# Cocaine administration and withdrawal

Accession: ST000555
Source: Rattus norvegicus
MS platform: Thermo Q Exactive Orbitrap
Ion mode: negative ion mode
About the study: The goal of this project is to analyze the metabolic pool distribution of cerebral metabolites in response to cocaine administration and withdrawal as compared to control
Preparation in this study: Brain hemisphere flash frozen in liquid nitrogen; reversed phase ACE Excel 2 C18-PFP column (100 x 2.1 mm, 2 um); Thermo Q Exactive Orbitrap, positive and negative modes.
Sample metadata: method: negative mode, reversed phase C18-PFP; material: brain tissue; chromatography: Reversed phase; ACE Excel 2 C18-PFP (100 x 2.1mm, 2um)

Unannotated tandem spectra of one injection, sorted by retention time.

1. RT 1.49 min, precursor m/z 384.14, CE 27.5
| m/z | rel. int. |
|---|---|
| 129.04 | 6 |
| 133.99 | 5 |
| 135.00 | 100 |
| 136.05 | 3 |
| 175.98 | 19 |
| 187.99 | 25 |
| 248.04 | 67 |
| 249.08 | 3 |
| 254.14 | 13 |
| 282.93 | 4 |

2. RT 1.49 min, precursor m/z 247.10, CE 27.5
| m/z | rel. int. |
|---|---|
| 117.94 | 100 |
| 128.02 | 50 |

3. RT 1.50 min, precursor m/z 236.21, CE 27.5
| m/z | rel. int. |
|---|---|
| 160.99 | 100 |
| 162.03 | 8 |
| 192.00 | 37 |
| 193.00 | 4 |

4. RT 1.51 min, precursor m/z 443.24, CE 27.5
| m/z | rel. int. |
|---|---|
| 326.09 | 79 |
| 327.13 | 13 |
| 357.20 | 24 |
| 381.20 | 44 |
| 382.16 | 12 |
| 399.17 | 60 |
| 400.34 | 19 |
| 401.23 | 100 |
| 402.19 | 21 |
| 425.14 | 22 |

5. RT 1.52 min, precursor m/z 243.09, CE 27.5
| m/z | rel. int. |
|---|---|
| 116.05 | 2 |
| 125.09 | 3 |
| 156.02 | 3 |
| 180.05 | 8 |
| 198.01 | 100 |
| 199.10 | 5 |
| 200.13 | 12 |
| 201.05 | 14 |
| 225.13 | 4 |
| 226.06 | 8 |

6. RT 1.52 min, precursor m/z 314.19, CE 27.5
| m/z | rel. int. |
|---|---|
| 152.06 | 100 |

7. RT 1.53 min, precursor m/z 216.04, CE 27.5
| m/z | rel. int. |
|---|---|
| 79.83 | 18 |
| 80.86 | 15 |
| 95.98 | 2 |
| 135.99 | 100 |
| 136.98 | 9 |
| 197.13 | 4 |
| 215.93 | 11 |

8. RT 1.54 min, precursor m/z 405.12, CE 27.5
| m/z | rel. int. |
|---|---|
| 183.03 | 100 |
| 221.02 | 46 |
| 224.88 | 25 |
| 342.08 | 36 |
| 361.24 | 31 |
| 362.17 | 52 |
| 378.19 | 31 |
| 382.39 | 29 |
| 386.05 | 33 |
| 386.98 | 57 |

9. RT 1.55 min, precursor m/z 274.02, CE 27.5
| m/z | rel. int. |
|---|---|
| 170.99 | 12 |
| 172.91 | 65 |
| 173.86 | 4 |
| 176.02 | 100 |
| 177.10 | 11 |
| 192.03 | 3 |
| 193.97 | 17 |
| 194.95 | 2 |
| 211.27 | 4 |
| 256.15 | 4 |

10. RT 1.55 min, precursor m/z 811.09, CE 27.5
| m/z | rel. int. |
|---|---|
| 405.12 | 100 |

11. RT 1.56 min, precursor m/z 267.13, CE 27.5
| m/z | rel. int. |
|---|---|
| 134.98 | 100 |
| 136.06 | 2 |

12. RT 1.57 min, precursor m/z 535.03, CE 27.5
| m/z | rel. int. |
|---|---|
| 267.05 | 100 |

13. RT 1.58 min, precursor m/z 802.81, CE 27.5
| m/z | rel. int. |
|---|---|
| 267.12 | 71 |
| 534.48 | 20 |
| 535.13 | 100 |

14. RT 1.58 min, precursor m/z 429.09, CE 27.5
| m/z | rel. int. |
|---|---|
| 134.93 | 100 |

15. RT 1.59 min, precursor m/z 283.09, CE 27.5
| m/z | rel. int. |
|---|---|
| 150.93 | 100 |
| 152.01 | 2 |

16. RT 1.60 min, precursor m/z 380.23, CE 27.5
| m/z | rel. int. |
|---|---|
| 146.01 | 3 |
| 200.02 | 2 |
| 262.99 | 5 |
| 290.08 | 3 |
| 308.12 | 100 |
| 309.24 | 12 |
| 362.13 | 21 |
| 363.23 | 3 |

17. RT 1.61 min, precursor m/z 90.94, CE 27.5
| m/z | rel. int. |
|---|---|
| 58.86 | 6 |
| 71.05 | 9 |
| 88.98 | 4 |
| 90.92 | 100 |

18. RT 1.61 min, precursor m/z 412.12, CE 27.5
| m/z | rel. int. |
|---|---|
| 127.94 | 9 |
| 135.00 | 34 |
| 282.98 | 100 |
| 284.15 | 2 |

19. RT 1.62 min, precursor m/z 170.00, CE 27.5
| m/z | rel. int. |
|---|---|
| 57.88 | 2 |
| 67.04 | 13 |
| 99.95 | 2 |
| 108.02 | 3 |
| 125.88 | 67 |
| 127.94 | 100 |
| 142.09 | 14 |

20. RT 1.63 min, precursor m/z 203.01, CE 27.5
| m/z | rel. int. |
|---|---|
| 96.83 | 4 |
| 120.93 | 5 |
| 122.89 | 47 |
| 124.01 | 3 |
| 172.88 | 100 |
| 174.09 | 7 |
| 202.94 | 7 |

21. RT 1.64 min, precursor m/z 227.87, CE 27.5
| m/z | rel. int. |
|---|---|
| 79.80 | 20 |
| 80.99 | 16 |
| 146.04 | 53 |
| 147.94 | 100 |
| 149.02 | 8 |
| 164.03 | 17 |
| 183.08 | 11 |
| 184.11 | 15 |
| 209.09 | 6 |
| 210.06 | 5 |

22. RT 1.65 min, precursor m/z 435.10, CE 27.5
| m/z | rel. int. |
|---|---|
| 226.00 | 24 |
| 227.05 | 5 |
| 306.07 | 6 |
| 355.09 | 76 |
| 356.20 | 13 |
| 372.18 | 7 |
| 390.12 | 5 |
| 416.17 | 13 |
| 417.10 | 100 |
| 418.13 | 19 |

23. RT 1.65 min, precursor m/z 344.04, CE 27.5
| m/z | rel. int. |
|---|---|
| 190.02 | 38 |
| 233.87 | 8 |
| 258.07 | 3 |
| 282.09 | 22 |
| 285.04 | 4 |
| 299.15 | 3 |
| 300.13 | 100 |
| 302.10 | 8 |
| 326.07 | 6 |

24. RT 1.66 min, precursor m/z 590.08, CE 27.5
| m/z | rel. int. |
|---|---|
| 243.06 | 3 |
| 244.22 | 14 |
| 244.99 | 33 |
| 274.23 | 3 |
| 300.12 | 7 |
| 344.01 | 9 |
| 507.02 | 100 |

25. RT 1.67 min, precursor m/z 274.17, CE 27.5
| m/z | rel. int. |
|---|---|
| 173.10 | 10 |
| 230.05 | 100 |

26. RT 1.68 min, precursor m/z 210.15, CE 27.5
| m/z | rel. int. |
|---|---|
| 191.99 | 100 |

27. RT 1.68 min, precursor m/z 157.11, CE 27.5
| m/z | rel. int. |
|---|---|
| 114.98 | 100 |
| 157.01 | 44 |

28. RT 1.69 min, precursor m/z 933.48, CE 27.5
| m/z | rel. int. |
|---|---|
| 743.41 | 7 |
| 744.39 | 3 |
| 761.39 | 3 |
| 841.43 | 3 |
| 897.39 | 5 |
| 898.37 | 3 |
| 915.37 | 100 |
| 916.34 | 42 |

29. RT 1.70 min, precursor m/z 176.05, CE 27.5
| m/z | rel. int. |
|---|---|
| 115.03 | 1 |
| 147.24 | 1 |
| 148.09 | 6 |
| 176.00 | 100 |

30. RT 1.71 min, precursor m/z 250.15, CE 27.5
| m/z | rel. int. |
|---|---|
| 78.87 | 81 |
| 125.92 | 8 |
| 137.05 | 7 |
| 169.77 | 19 |
| 177.11 | 32 |
| 178.05 | 5 |
| 179.97 | 100 |
| 180.98 | 8 |
| 230.89 | 6 |
| 232.01 | 12 |

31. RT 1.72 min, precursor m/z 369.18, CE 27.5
| m/z | rel. int. |
|---|---|
| 181.03 | 23 |
| 199.08 | 66 |
| 201.95 | 64 |
| 243.03 | 77 |
| 249.07 | 20 |
| 260.99 | 53 |
| 271.02 | 27 |
| 279.04 | 24 |
| 351.43 | 16 |
| 352.09 | 100 |

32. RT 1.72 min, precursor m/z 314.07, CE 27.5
| m/z | rel. int. |
|---|---|
| 270.08 | 100 |

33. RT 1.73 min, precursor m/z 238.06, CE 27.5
| m/z | rel. int. |
|---|---|
| 194.17 | 100 |

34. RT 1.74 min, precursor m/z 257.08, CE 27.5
| m/z | rel. int. |
|---|---|
| 99.93 | 9 |
| 124.13 | 15 |
| 125.01 | 100 |
| 137.01 | 7 |
| 166.96 | 26 |
| 194.03 | 9 |
| 196.06 | 23 |
| 214.00 | 25 |
| 238.01 | 29 |
| 240.17 | 56 |

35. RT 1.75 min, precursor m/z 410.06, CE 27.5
| m/z | rel. int. |
|---|---|
| 229.10 | 4 |
| 273.02 | 8 |
| 289.57 | 10 |
| 290.19 | 100 |
| 349.20 | 6 |
| 375.21 | 2 |
| 392.33 | 28 |
| 393.08 | 84 |

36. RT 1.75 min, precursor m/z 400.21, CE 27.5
| m/z | rel. int. |
|---|---|
| 194.05 | 71 |
| 238.10 | 3 |
| 356.09 | 100 |
| 357.14 | 6 |
| 368.14 | 2 |

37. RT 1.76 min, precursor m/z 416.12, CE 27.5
| m/z | rel. int. |
|---|---|
| 124.91 | 100 |
| 176.01 | 10 |
| 222.98 | 8 |
| 229.95 | 32 |
| 290.13 | 29 |
| 372.07 | 5 |
| 373.17 | 33 |
| 374.13 | 26 |
| 398.61 | 6 |
| 399.22 | 11 |

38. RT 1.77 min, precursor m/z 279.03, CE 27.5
| m/z | rel. int. |
|---|---|
| 143.92 | 5 |
| 159.96 | 100 |
| 235.07 | 4 |
| 261.14 | 8 |

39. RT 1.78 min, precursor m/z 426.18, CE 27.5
| m/z | rel. int. |
|---|---|
| 134.93 | 100 |
| 157.84 | 16 |
| 176.03 | 5 |
| 208.13 | 4 |
| 218.09 | 9 |
| 230.04 | 26 |
| 290.02 | 60 |
| 291.22 | 6 |
| 347.20 | 6 |
| 384.06 | 14 |

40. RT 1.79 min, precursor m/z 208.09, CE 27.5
| m/z | rel. int. |
|---|---|
| 108.91 | 100 |
| 109.94 | 7 |
| 149.07 | 2 |
| 165.94 | 18 |
| 207.99 | 14 |

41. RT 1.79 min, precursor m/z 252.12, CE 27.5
| m/z | rel. int. |
|---|---|
| 88.00 | 16 |
| 102.04 | 2 |
| 118.97 | 14 |
| 145.96 | 13 |
| 162.94 | 8 |
| 180.03 | 16 |
| 207.98 | 100 |
| 209.10 | 11 |
| 234.15 | 4 |

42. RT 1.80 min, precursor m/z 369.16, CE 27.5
| m/z | rel. int. |
|---|---|
| 169.05 | 7 |
| 181.09 | 10 |
| 199.07 | 38 |
| 202.09 | 30 |
| 243.02 | 29 |
| 249.09 | 9 |
| 261.13 | 21 |
| 271.04 | 8 |
| 279.01 | 10 |
| 352.07 | 100 |

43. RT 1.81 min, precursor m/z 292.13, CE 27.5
| m/z | rel. int. |
|---|---|
| 101.03 | 5 |
| 130.02 | 13 |
| 160.85 | 6 |
| 172.09 | 4 |
| 201.98 | 100 |
| 214.13 | 3 |
| 232.11 | 9 |
| 243.97 | 41 |
| 274.08 | 7 |

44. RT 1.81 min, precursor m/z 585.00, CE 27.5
| m/z | rel. int. |
|---|---|
| 202.08 | 17 |
| 244.18 | 7 |
| 292.10 | 100 |

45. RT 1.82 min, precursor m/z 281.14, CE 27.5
| m/z | rel. int. |
|---|---|
| 134.97 | 100 |
| 136.05 | 5 |
| 175.97 | 2 |
| 190.99 | 7 |
| 201.10 | 3 |
| 230.96 | 4 |
| 249.07 | 7 |
| 263.18 | 5 |

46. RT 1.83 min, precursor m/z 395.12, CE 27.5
| m/z | rel. int. |
|---|---|
| 135.09 | 3 |
| 315.09 | 100 |
| 316.16 | 12 |

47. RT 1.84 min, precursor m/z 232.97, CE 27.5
| m/z | rel. int. |
|---|---|
| 80.90 | 5 |
| 96.95 | 4 |
| 152.95 | 100 |
| 153.99 | 7 |

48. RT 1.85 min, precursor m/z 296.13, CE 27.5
| m/z | rel. int. |
|---|---|
| 132.99 | 9 |
| 149.97 | 100 |
| 151.05 | 7 |
| 164.01 | 9 |
| 190.98 | 4 |
| 206.07 | 13 |
| 264.06 | 6 |
| 278.10 | 3 |

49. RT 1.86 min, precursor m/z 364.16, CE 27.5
| m/z | rel. int. |
|---|---|
| 217.25 | 2 |
| 277.15 | 100 |
| 278.06 | 8 |

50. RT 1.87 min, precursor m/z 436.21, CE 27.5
| m/z | rel. int. |
|---|---|
| 274.16 | 15 |
| 302.19 | 3 |
| 316.14 | 5 |
| 346.05 | 100 |
| 347.13 | 12 |
| 376.18 | 14 |
| 392.18 | 6 |
| 400.13 | 7 |
| 417.37 | 3 |
| 418.29 | 12 |

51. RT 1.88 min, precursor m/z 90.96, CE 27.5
| m/z | rel. int. |
|---|---|
| 58.94 | 6 |
| 70.96 | 8 |
| 88.99 | 5 |
| 91.04 | 100 |

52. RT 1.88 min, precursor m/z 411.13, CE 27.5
| m/z | rel. int. |
|---|---|
| 128.01 | 100 |
| 128.99 | 2 |
| 133.95 | 77 |
| 135.00 | 2 |
| 280.86 | 2 |
| 282.14 | 9 |
| 366.18 | 2 |
| 367.30 | 3 |

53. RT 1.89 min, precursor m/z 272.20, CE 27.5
| m/z | rel. int. |
|---|---|
| 191.99 | 100 |
| 192.97 | 12 |

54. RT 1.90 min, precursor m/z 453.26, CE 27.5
| m/z | rel. int. |
|---|---|
| 187.00 | 2 |
| 195.12 | 2 |
| 213.07 | 4 |
| 221.09 | 9 |
| 231.09 | 100 |
| 232.09 | 6 |
| 337.20 | 7 |
| 343.18 | 3 |
| 434.01 | 4 |
| 435.18 | 8 |

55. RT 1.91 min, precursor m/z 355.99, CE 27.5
| m/z | rel. int. |
|---|---|
| 193.98 | 100 |
| 275.18 | 5 |
| 284.03 | 5 |
| 311.92 | 28 |
| 337.99 | 5 |

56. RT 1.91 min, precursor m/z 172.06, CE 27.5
| m/z | rel. int. |
|---|---|
| 154.10 | 100 |
| 172.09 | 10 |

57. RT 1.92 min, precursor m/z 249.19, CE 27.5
| m/z | rel. int. |
|---|---|
| 134.93 | 100 |
| 135.95 | 6 |
| 191.00 | 4 |

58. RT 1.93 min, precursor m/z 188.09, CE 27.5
| m/z | rel. int. |
|---|---|
| 74.00 | 4 |
| 99.93 | 8 |
| 115.99 | 26 |
| 125.98 | 5 |
| 143.02 | 13 |
| 143.95 | 100 |
| 170.03 | 5 |
| 188.02 | 12 |

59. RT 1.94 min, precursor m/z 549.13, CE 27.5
| m/z | rel. int. |
|---|---|
| 189.99 | 34 |
| 192.11 | 13 |
| 196.03 | 23 |
| 310.15 | 22 |
| 343.25 | 13 |
| 352.06 | 55 |
| 353.09 | 7 |
| 354.12 | 48 |
| 358.22 | 73 |
| 387.09 | 100 |

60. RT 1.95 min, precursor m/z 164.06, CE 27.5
| m/z | rel. int. |
|---|---|
| 147.02 | 100 |
| 163.97 | 33 |
